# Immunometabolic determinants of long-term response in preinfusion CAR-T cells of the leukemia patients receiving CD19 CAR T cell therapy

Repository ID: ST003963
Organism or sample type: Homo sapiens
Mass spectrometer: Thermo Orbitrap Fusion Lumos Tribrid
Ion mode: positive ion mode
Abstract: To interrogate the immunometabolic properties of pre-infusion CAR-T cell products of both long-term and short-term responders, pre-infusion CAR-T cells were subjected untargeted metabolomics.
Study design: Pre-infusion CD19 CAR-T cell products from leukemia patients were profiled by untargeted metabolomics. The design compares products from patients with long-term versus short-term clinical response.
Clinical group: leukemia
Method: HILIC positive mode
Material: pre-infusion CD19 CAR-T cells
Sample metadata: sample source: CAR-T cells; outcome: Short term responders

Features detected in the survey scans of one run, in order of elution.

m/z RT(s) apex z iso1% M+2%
773.5878 62 1.2e6 - - -
754.5372 62 1.1e6 1 52 -
678.5067 62 1.1e6 1 34 -
84.5090 62 1.1e6 - - -
154.9772 62 1.4e6 - - -
650.4389 63 3.6e6 1 32 9
256.2997 63 1.3e6 - - -
142.1589 64 4.6e6 - - -
75.0439 64 3.3e6 - - -
403.4256 64 2.1e6 1 26 -
202.2163 65 4.5e8 1 2 -
214.2528 65 2.0e6 - - -
113.1072 65 1.7e6 - - -
147.1128 65 1.1e6 - - -
186.2216 65 4.9e7 1 12 1
74.0600 65 2.8e7 1 3 -
703.5743 65 7.2e6 1 43 15
195.1227 65 1.8e6 - - -
675.5432 65 1.5e6 - - -
701.5589 65 1.5e6 1 57 -
316.3211 65 1.3e6 - - -
75.0440 66 4.0e6 - - -
178.2853 66 3.2e6 - - -
130.1588 67 6.4e6 - - -
125.1073 67 4.1e6 - - -
288.2897 67 1.6e6 1 24 -
200.2373 67 1.1e6 - - -
158.1539 68 1.8e6 - - -
114.0912 68 1.3e6 - - -
138.0912 68 1.6e6 - - -
74.0963 69 4.7e7 1 4 -
130.1590 69 2.1e7 1 8 -
274.2741 69 2.4e6 - - -
193.0019 69 2.4e6 - - -
207.0174 69 2.0e6 - - -
113.0708 69 1.5e6 - - -
524.3710 70 4.4e6 1 26 -
522.3554 70 1.1e6 - - -
129.1022 71 1.5e6 - - -
337.1426 71 1.3e6 1 22 -
113.0709 72 1.2e7 - - -
124.0869 72 9.9e6 - - -
125.1073 72 2.3e6 - - -
138.0913 72 1.8e6 1 11 -
99.0552 72 1.6e6 - - -
97.0759 72 1.5e6 - - -
127.0865 72 1.5e6 - - -
81.0447 72 1.4e6 - - -
118.0862 72 1.2e6 - - -
88.0756 72 1.1e6 - - -
85.0760 72 3.8e6 - - -
100.0756 72 2.5e6 1 6 -
247.0939 72 2.5e6 1 15 -
229.0038 72 2.3e6 - - -
114.0913 72 1.6e6 - - -
115.0865 72 1.5e6 - - -
101.0709 72 1.2e6 - - -
139.1229 72 1.1e6 - - -
74.0964 73 4.1e7 - - -
74.0965 74 2.8e7 - - -
98.0712 75 5.8e6 - - -
74.0601 76 6.2e6 - - -
264.1595 76 1.7e6 - - -
113.0709 77 6.0e6 - - -
114.0912 79 1.3e6 - - -
113.1072 79 1.0e6 1 12 -
81.0446 80 1.8e6 - - -
74.0964 80 2.2e7 - - -
124.0869 80 1.5e7 1 6 -
85.0760 80 5.7e6 - - -
98.0712 80 5.1e6 1 4 -
83.0603 80 3.0e6 - - -
110.0712 80 1.1e6 - - -
74.0964 83 2.2e7 - - -
130.1590 83 6.4e6 - - -
122.0965 85 1.1e7 1 9 -
98.0712 85 3.7e6 - - -
79.0212 85 3.6e6 1 3 4
100.0757 85 2.4e6 - - -
81.0447 85 1.5e6 - - -
99.0553 85 1.4e6 - - -
124.0869 86 4.9e6 - - -
138.0913 86 1.3e6 - - -
138.0913 90 1.2e6 - - -
124.0868 91 1.4e7 - - -
98.0712 91 5.0e6 - - -
83.0603 91 2.2e6 - - -
81.0447 91 1.9e6 - - -
74.0964 93 2.3e7 - - -
130.1590 93 9.8e6 1 9 -
136.0617 94 2.6e6 - - -
100.0757 94 2.1e6 - - -
74.0964 97 2.3e7 1 5 -
124.0868 99 8.7e6 - - -
98.0712 99 3.2e6 - - -
83.0603 99 2.1e6 - - -
97.0760 99 1.9e6 - - -
100.0756 100 2.4e6 - - -
125.1072 100 1.8e6 - - -
123.0553 101 4.5e7 1 7 -
252.0197 101 1.0e7 1 10 -
210.9931 101 3.9e6 1 3 4
74.0964 103 2.2e7 1 5 -
124.0869 104 1.7e7 1 6 -
98.0712 104 6.3e6 - - -
99.0553 104 3.0e6 - - -
83.0603 104 2.9e6 1 4 -
113.0709 104 2.7e6 1 7 -
81.0447 104 2.6e6 - - -
100.0757 106 2.5e6 - - -
83.0603 106 1.6e6 - - -
74.0965 108 2.0e7 - - -
98.0712 110 4.4e6 - - -
83.0603 110 2.2e6 1 6 -
144.9822 110 1.2e6 - - -
110.0712 110 1.1e6 - - -
74.0964 111 2.1e7 - - -
85.0760 111 5.4e6 - - -
124.0869 113 1.1e7 - - -
81.0447 113 1.7e6 - - -
100.0757 115 2.7e6 - - -
124.0868 115 3.4e6 - - -
74.0965 116 1.8e7 - - -
81.0447 118 1.3e6 - - -
192.1595 120 1.0e7 1 10 -
130.1590 120 5.1e6 - - -
125.1073 120 2.4e6 - - -
124.0869 120 1.6e7 1 6 -
98.0712 120 5.7e6 1 4 -
85.0760 120 5.6e6 - - -
97.0760 120 5.3e6 1 6 4
83.0603 120 2.8e6 - - -
99.0553 120 1.8e6 - - -
101.0709 120 1.4e6 - - -
110.0712 120 1.3e6 - - -
74.0965 125 1.7e7 1 5 -
124.0869 125 9.8e6 - - -
98.0712 125 3.9e6 - - -
130.1590 125 5.1e6 - - -
74.0964 126 2.0e7 - - -
100.0757 126 2.7e6 - - -
74.0965 131 1.6e7 - - -
124.0869 131 1.2e7 1 7 -
83.0603 131 1.9e6 - - -
113.0709 131 1.8e6 - - -
98.0712 132 3.7e6 - - -
85.0760 136 4.8e6 - - -
83.0603 137 2.1e6 - - -
113.0709 137 2.0e6 - - -
110.0712 137 1.1e6 - - -
115.0865 140 1.1e6 - - -
113.0709 141 1.5e6 1 6 -
125.1073 142 2.5e6 1 9 -
124.0869 142 9.5e6 - - -
98.0712 142 3.7e6 - - -
83.0603 142 2.0e6 - - -
74.0964 143 1.5e7 - - -
124.0869 145 5.6e6 - - -
125.1073 147 2.4e6 - - -
110.0712 148 1.1e6 - - -
124.0869 151 1.1e7 - - -
98.0712 151 4.5e6 1 3 -
83.0603 151 2.6e6 - - -
81.0446 151 2.0e6 - - -
99.0552 151 1.7e6 - - -
113.0709 151 1.7e6 - - -
100.0756 152 2.4e6 - - -
74.0964 153 1.2e7 - - -
98.0712 154 4.5e6 - - -
85.0760 157 6.6e6 1 5 -
124.0869 158 1.7e7 1 7 -
98.0712 158 5.1e6 - - -
81.0447 158 2.7e6 1 5 -
99.0552 158 2.2e6 - - -
101.0709 158 1.4e6 - - -
74.0964 159 1.0e7 - - -
83.0603 159 3.1e6 1 5 -
113.0709 159 2.4e6 1 6 9
115.0865 161 1.1e6 - - -
247.0939 163 3.6e6 - - -
124.0869 164 1.4e7 - - -
113.0709 164 1.9e6 - - -
81.0447 164 1.9e6 - - -
124.0869 168 1.3e7 - - -
83.0603 168 2.9e6 - - -
113.0708 170 2.3e6 - - -
100.0756 171 2.0e6 - - -
124.0869 173 2.1e7 1 6 -
81.0446 173 3.4e6 1 5 -
99.0552 173 2.7e6 - - -
140.0817 173 1.2e6 - - -
83.0603 174 3.0e6 - - -
122.0964 174 1.1e7 - - -
125.1073 174 2.5e6 - - -
136.0617 176 4.5e6 - - -
100.0756 176 2.0e6 - - -
124.0869 177 1.6e7 - - -
98.0712 177 5.8e6 - - -
81.0447 177 2.5e6 - - -
85.0760 180 6.0e6 - - -
